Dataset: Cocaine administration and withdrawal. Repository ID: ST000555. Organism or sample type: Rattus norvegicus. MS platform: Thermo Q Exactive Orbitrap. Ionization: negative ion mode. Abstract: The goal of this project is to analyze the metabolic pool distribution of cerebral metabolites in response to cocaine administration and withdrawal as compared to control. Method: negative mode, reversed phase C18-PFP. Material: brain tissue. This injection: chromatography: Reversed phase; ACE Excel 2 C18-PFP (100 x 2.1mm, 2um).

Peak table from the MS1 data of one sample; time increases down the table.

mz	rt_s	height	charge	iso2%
708.5	341	7.9e3	-	-
907.4	341	7.6e3	-	-
537.3	341	7.4e3	-	-
714.8	341	7.2e3	-	-
588.9	341	6.8e3	-	-
549.4	341	6.7e3	-	-
410.5	342	1.9e4	-	-
960.2	342	1.8e4	1	-
325.3	342	1.7e4	-	-
807.3	342	1.5e4	-	-
323.4	342	1.2e4	-	-
933.0	342	1.0e4	-	-
804.7	342	7.6e3	1	-
763.7	342	7.0e3	-	-
897.1	342	2.0e4	-	-
899.3	342	1.8e4	-	-
580.0	342	1.7e4	-	-
199.1	342	1.6e4	-	-
955.5	342	1.4e4	-	-
607.6	342	1.3e4	1	-
532.5	342	1.2e4	-	-
636.9	342	1.1e4	-	-
733.5	342	9.8e3	-	-
797.7	342	9.5e3	-	-
783.7	342	8.6e3	-	-
474.4	342	8.0e3	-	-
787.5	342	8.0e3	-	-
950.4	342	7.9e3	-	-
593.5	342	7.6e3	-	-
575.7	342	7.4e3	-	-
487.6	342	5.8e3	-	-
616.4	342	5.6e3	-	-
827.6	343	1.7e4	-	-
953.4	343	1.4e4	-	-
912.1	343	1.1e4	-	-
977.3	343	9.6e3	-	-
818.0	343	8.8e3	-	-
596.5	343	8.0e3	-	-
853.7	343	7.7e3	-	-
393.2	343	1.5e4	-	-
980.7	343	1.5e4	-	-
731.6	343	1.1e4	-	-
905.4	343	9.9e3	-	-
597.6	343	8.4e3	-	-
715.6	343	7.7e3	-	-
937.2	343	7.3e3	-	-
964.3	343	2.7e4	-	-
919.1	343	1.7e4	-	-
764.8	343	1.4e4	1	-
869.5	343	1.2e4	-	-
946.0	343	1.1e4	-	-
983.8	343	1.0e4	-	-
892.7	343	8.0e3	-	-
428.8	343	7.7e3	-	-
322.9	343	7.6e3	-	-
643.4	343	7.3e3	-	-
976.3	343	6.6e3	-	-
908.4	343	6.6e3	-	-
842.6	343	5.8e3	-	-
335.4	344	1.2e4	-	-
689.7	344	1.1e4	-	-
251.3	344	1.0e4	-	-
677.5	344	7.5e3	-	-
577.7	344	7.4e3	-	-
642.2	344	7.1e3	-	-
686.6	344	5.8e3	-	-
440.9	344	5.7e3	-	-
584.2	344	3.0e4	1	-
543.9	344	2.0e4	1	-
979.8	344	1.7e4	-	-
882.5	344	1.3e4	-	-
613.1	344	7.3e3	-	-
576.5	344	7.0e3	-	-
546.5	344	6.8e3	-	-
385.4	344	6.1e3	-	-
500.3	344	6.1e3	-	-
583.8	345	3.1e4	1	-
837.4	345	2.1e4	-	-
964.8	345	1.9e4	-	-
881.3	345	1.1e4	-	-
709.6	345	9.4e3	-	-
575.7	345	7.1e3	-	-
820.8	345	7.0e3	-	-
794.8	345	6.4e3	-	-
817.0	345	6.4e3	-	-
358.4	345	6.2e3	-	-
618.9	345	2.0e4	-	-
807.8	345	2.0e4	-	-
960.6	345	1.7e4	-	-
687.7	345	1.5e4	-	-
719.7	345	1.2e4	-	-
701.5	345	6.9e3	-	-
745.7	345	6.4e3	-	-
336.4	346	3.1e4	1	-
880.9	346	2.0e4	-	-
972.8	346	1.9e4	-	-
818.5	346	1.4e4	-	-
693.5	346	1.3e4	-	-
400.4	346	1.3e4	-	-
728.6	346	1.2e4	-	-
986.8	346	1.1e4	-	-
985.1	346	8.8e3	-	-
397.5	346	8.2e3	-	-
358.0	346	7.5e3	-	-
805.2	346	7.2e3	-	-
105.0	346	6.8e3	-	-
640.5	346	6.7e3	-	-
423.3	346	6.1e3	-	-
956.0	346	1.9e4	-	-
911.2	346	1.8e4	-	-
978.2	346	1.7e4	-	-
497.4	346	1.3e4	-	-
711.2	346	1.2e4	-	-
931.3	346	1.2e4	-	-
856.3	346	1.2e4	-	-
905.1	346	1.0e4	-	-
974.4	346	8.9e3	-	-
927.4	346	8.8e3	-	-
775.6	346	8.4e3	-	-
753.4	346	7.1e3	-	-
937.7	346	6.8e3	-	-
437.6	346	6.5e3	-	-
892.2	347	2.1e4	-	-
910.2	347	1.6e4	-	-
941.8	347	1.4e4	-	-
788.6	347	1.2e4	-	-
685.7	347	1.2e4	-	-
787.9	347	1.1e4	-	-
813.7	347	9.2e3	-	-
520.4	347	9.2e3	-	-
405.4	347	8.8e3	-	-
457.4	347	6.9e3	-	-
254.6	347	6.3e3	-	-
402.2	347	6.2e3	-	-
811.7	347	2.9e4	-	-
836.5	347	2.7e4	-	-
595.0	347	2.1e4	-	-
979.0	347	2.1e4	1	-
918.8	347	2.0e4	-	-
917.9	347	2.0e4	-	-
564.3	347	1.2e4	-	-
323.4	347	1.2e4	-	-
971.0	347	1.1e4	-	-
658.8	347	9.8e3	-	-
853.6	347	8.7e3	-	-
376.4	347	8.5e3	-	-
711.6	347	8.3e3	-	-
705.6	347	6.7e3	-	-
418.7	347	4.0e4	1	-
375.1	347	4.0e4	-	-
315.3	347	3.8e4	-	-
910.6	347	1.9e4	-	-
688.8	347	1.3e4	-	-
373.5	347	1.1e4	-	-
491.6	347	8.6e3	-	-
668.6	347	8.6e3	-	-
731.2	347	8.5e3	-	-
989.4	347	8.0e3	-	-
441.4	347	7.9e3	-	-
434.5	347	7.4e3	-	-
601.5	347	6.1e3	-	-
411.5	347	5.8e3	-	-
682.5	347	5.8e3	-	-
501.5	348	2.1e4	1	-
931.0	348	1.4e4	-	-
239.3	348	1.2e4	-	-
404.5	348	1.1e4	-	-
666.2	348	1.1e4	-	-
492.5	348	9.8e3	-	-
493.5	348	8.7e3	-	-
450.5	348	8.1e3	-	-
304.5	348	7.0e3	-	-
387.1	348	6.8e3	-	-
793.6	348	6.6e3	-	-
707.5	348	6.2e3	-	-
730.6	348	5.9e3	-	-
917.3	348	2.7e4	-	-
881.3	348	1.8e4	-	-
851.5	348	1.7e4	-	-
819.7	348	1.6e4	-	-
952.1	348	1.1e4	-	-
909.4	348	1.1e4	-	-
818.7	348	9.8e3	-	-
829.9	348	9.2e3	-	-
838.5	348	8.7e3	1	-
990.2	348	8.2e3	-	-
988.8	348	8.0e3	-	-
429.4	348	6.1e3	-	-
421.4	348	5.8e3	-	-
871.6	349	2.1e4	-	-
823.4	349	1.8e4	-	-
908.3	349	1.1e4	-	-
928.3	349	1.1e4	-	-
993.0	349	9.5e3	-	-
982.3	349	9.1e3	-	-
949.7	349	7.5e3	-	-
929.8	349	7.1e3	-	-
681.5	349	7.1e3	-	-
435.5	349	6.2e3	-	-
351.3	349	2.6e4	-	-
